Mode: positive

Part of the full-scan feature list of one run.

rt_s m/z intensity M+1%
962 627.463 2.1e2 56
963 789.517 1.6e2 48
965 780.553 4.4e2 53
968 843.523 8.9e2 49
968 838.567 6.9e2 53
968 859.498 2.1e2 54
969 336.324 1.7e2 25
969 147.931 3.3e2 4
971 101.069 5.1e2 13
971 601.425 1.6e2 42
974 716.570 1.8e2 46
974 149.931 3.2e2 -
976 629.277 4.1e2 38
976 607.229 1.3e4 -
976 645.253 2.2e2 -
977 1235.557 2.4e2 74
977 689.283 4.7e2 -
977 705.278 2.1e2 43
977 687.275 1.7e2 -
978 609.282 1.1e4 -
978 609.550 7.9e3 -
978 1213.574 7.5e3 74
978 609.865 4.7e3 -
978 610.755 4.5e3 121
978 612.262 2.2e3 -
978 610.345 1.4e3 -
978 673.287 8.8e2 42
978 701.285 2.7e2 -
978 613.255 1.7e2 40
978 607.858 1.1e4 -
978 608.845 1.0e4 -
978 606.278 6.3e3 -
978 608.182 3.6e3 -
978 610.260 3.6e3 -
978 655.276 2.0e3 -
978 607.014 8.0e2 -
978 612.053 7.1e2 -
978 641.295 6.6e2 34
978 612.752 4.9e2 14
978 694.291 2.8e2 -
978 672.280 2.7e2 -
978 712.296 2.4e2 -
978 668.284 2.0e2 -
978 1245.559 1.5e2 74
979 648.321 2.2e2 -
979 696.296 2.1e2 48
979 665.313 1.9e2 -
979 678.291 1.9e2 62
979 610.047 8.8e3 97
979 1257.564 2.6e2 90
979 683.279 2.0e2 58
979 1212.569 1.8e2 -
979 713.286 1.8e2 -
979 680.306 1.8e2 63
979 664.312 1.6e2 -
980 651.280 2.9e3 38
980 623.288 1.3e3 36
980 622.282 8.6e2 -
980 638.278 6.1e2 -
980 671.274 4.8e2 -
980 637.270 3.7e2 -
980 667.282 3.6e2 -
980 646.296 2.6e2 49
980 695.285 2.1e2 -
980 690.287 2.1e2 -
980 639.280 3.1e3 42
980 656.282 9.0e2 65
980 621.274 7.1e2 -
980 1229.566 1.9e2 -
980 687.276 1.7e2 59
980 666.318 1.6e2 -
981 608.003 8.1e3 -
983 585.448 2.0e3 40
983 605.274 6.5e2 -
983 947.515 1.6e2 58
983 926.584 1.0e3 49
983 931.539 5.6e2 55
984 780.552 1.7e2 49
989 149.930 3.1e2 -
995 345.243 2.9e2 28
1000 149.022 3.0e2 11
1000 391.277 1.8e3 33
1000 279.156 1.8e2 18
1002 371.312 5.7e2 31
1003 147.931 3.2e2 -
1013 738.516 2.2e2 43
1017 585.444 5.5e3 46
1017 335.254 6.3e2 -
1017 307.223 5.5e2 26
1017 792.562 4.0e2 -
1017 855.403 4.0e2 -
1019 567.438 6.3e2 44
1019 790.546 3.7e2 49
1020 788.533 1.8e2 51
1020 793.567 1.7e2 -
1020 853.403 3.6e2 52
1021 338.332 1.9e3 -
1021 339.341 6.5e2 18
1021 856.407 1.8e2 -
1021 764.529 2.1e3 48
1021 769.488 4.5e2 49
1021 785.462 2.4e2 50
1021 541.388 1.6e2 -
1022 698.444 1.6e2 36
1022 738.477 2.0e2 58
1026 517.297 1.6e2 28
1028 613.480 1.3e3 45
1028 954.614 8.5e2 53
1029 959.571 2.0e2 65
1029 557.601 4.1e2 46
1029 575.611 2.7e2 47
1030 101.068 6.3e2 13
1043 147.931 3.7e2 4
1046 587.464 1.0e3 41
1046 766.544 9.7e2 49
1046 771.499 1.7e2 -
1049 792.560 1.5e3 49
1049 883.438 2.9e2 46
1049 881.433 2.5e2 55
1049 595.471 2.5e2 -
1049 820.590 2.0e2 53
1050 613.478 3.0e3 46
1050 335.254 4.9e2 25
1050 797.519 2.8e2 56
1050 813.493 1.7e2 -
1051 766.516 2.1e2 51
1055 102.126 4.4e2 12
1062 429.369 2.5e2 40
1068 961.570 2.2e3 -
1068 754.540 9.3e2 48
1068 853.453 8.6e2 -
1068 894.486 3.6e2 -
1069 959.561 5.6e3 -
1069 975.540 2.0e3 -
1069 781.552 7.9e2 32
1069 101.965 7.7e2 -
1069 732.561 7.5e2 48
1069 613.479 6.1e2 50
1069 954.607 5.2e2 -
1069 758.562 4.5e2 44
1069 114.958 4.3e2 -
1069 1040.512 4.1e2 -
1069 893.481 3.4e2 -
1069 978.552 3.3e2 -
1069 834.489 2.6e2 -
1069 116.955 2.5e2 -
1069 570.506 2.4e2 -
1069 966.036 2.3e2 147
1069 896.433 2.1e2 -
1069 910.498 1.9e2 -
1069 497.244 1.1e3 59
1069 145.953 8.5e2 -
1069 291.885 8.2e2 -
1069 498.245 8.0e2 52
1069 250.860 7.6e2 -
1069 186.979 7.0e2 -
1069 293.882 6.5e2 -
1069 139.986 6.4e2 -
1069 252.855 6.4e2 -
1069 659.359 5.8e2 -
1069 142.990 4.5e2 -
1069 112.016 3.5e2 -
1069 101.507 3.0e2 -
1069 1141.432 2.7e2 -
1069 372.793 2.5e2 -
1069 100.961 2.5e2 -
1069 549.207 2.4e2 60
1069 101.010 2.4e2 -
1069 335.147 2.0e2 -
1069 548.205 2.0e2 90
1069 394.736 2.0e2 -
1069 750.512 1.6e2 -
1070 143.954 1.3e3 -
1070 100.506 1.1e3 -
1070 184.982 1.0e3 -
1070 115.960 8.2e2 -
1070 117.959 5.5e2 -
1070 138.977 5.0e2 -
1070 133.977 2.3e2 -
1070 274.900 2.0e2 -
1070 100.013 2.2e2 -
1070 223.987 1.6e2 -
1071 182.961 4.9e2 19
1071 154.967 4.5e2 -
1071 137.965 2.5e2 -
1071 178.991 1.8e2 -
1071 496.245 1.5e2 -
1072 125.965 2.7e2 -
1072 140.952 4.4e2 -
1072 108.963 1.6e2 -
1073 131.931 4.1e2 -
1073 133.929 3.8e2 -
1073 174.955 2.7e2 -
1073 172.958 2.6e2 -
1073 135.928 1.7e2 -
1073 176.954 1.6e2 -
1073 115.965 4.4e2 -
1078 142.962 1.9e2 -
1078 139.965 1.6e2 -
1079 186.963 2.6e2 -
1079 113.958 9.5e2 -
1079 182.977 3.2e2 -
1080 246.859 5.1e2 -
1081 111.970 1.8e2 -
1081 258.874 2.6e2 -
1082 158.960 4.9e2 -
1082 259.855 2.1e2 -
1084 287.885 3.5e2 -
1085 130.968 1.8e2 -
1090 259.854 1.7e2 -
1095 186.959 2.8e2 -
1104 182.972 1.9e2 -
1107 186.964 2.6e2 -
1117 186.968 2.4e2 -
1134 182.968 1.5e2 -
1137 182.965 1.5e2 -
1160 186.969 2.2e2 -
